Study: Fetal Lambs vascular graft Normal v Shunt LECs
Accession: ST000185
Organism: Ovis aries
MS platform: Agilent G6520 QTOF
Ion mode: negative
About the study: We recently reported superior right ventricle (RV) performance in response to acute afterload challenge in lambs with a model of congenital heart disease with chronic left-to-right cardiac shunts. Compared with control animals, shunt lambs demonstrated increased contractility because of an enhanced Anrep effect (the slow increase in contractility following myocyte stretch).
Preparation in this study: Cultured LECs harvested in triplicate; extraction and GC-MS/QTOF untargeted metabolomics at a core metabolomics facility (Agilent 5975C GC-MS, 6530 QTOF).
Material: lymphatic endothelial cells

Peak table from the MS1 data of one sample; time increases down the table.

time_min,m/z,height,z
25.54,442.863,1.0e3,-
25.56,278.941,1.2e3,-
25.58,580.812,1.2e3,-
25.58,434.875,1.1e3,-
25.58,220.920,9.4e2,-
25.58,350.842,8.6e2,-
25.58,177.038,8.3e2,-
25.61,161.004,1.1e3,-
25.61,458.904,9.6e2,-
25.61,477.843,9.5e2,-
25.61,311.168,9.5e2,-
25.61,441.864,8.7e2,-
25.63,354.856,1.0e3,-
25.64,201.022,1.0e3,-
25.64,285.048,9.9e2,-
25.66,176.045,1.6e3,-
25.66,807.989,1.5e3,-
25.66,413.849,1.1e3,-
25.66,259.924,9.9e2,-
25.69,214.915,1.0e3,-
25.69,443.258,9.8e2,1
25.71,579.814,1.6e3,-
25.73,198.998,1.7e3,-
25.73,406.865,9.7e2,-
25.74,209.006,1.0e3,-
25.76,318.895,1.4e3,-
25.78,499.843,9.4e2,-
25.81,218.923,1.3e3,-
25.81,443.255,1.1e3,-
25.83,577.818,1.6e3,-
25.83,533.812,1.4e3,-
25.83,442.858,8.3e2,-
25.84,234.921,1.6e3,-
25.84,410.856,1.5e3,-
25.84,415.870,1.1e3,-
25.86,294.889,1.6e3,-
25.86,416.871,1.0e3,-
25.86,259.923,8.6e2,-
25.88,441.868,8.9e2,-
25.88,254.954,8.7e2,-
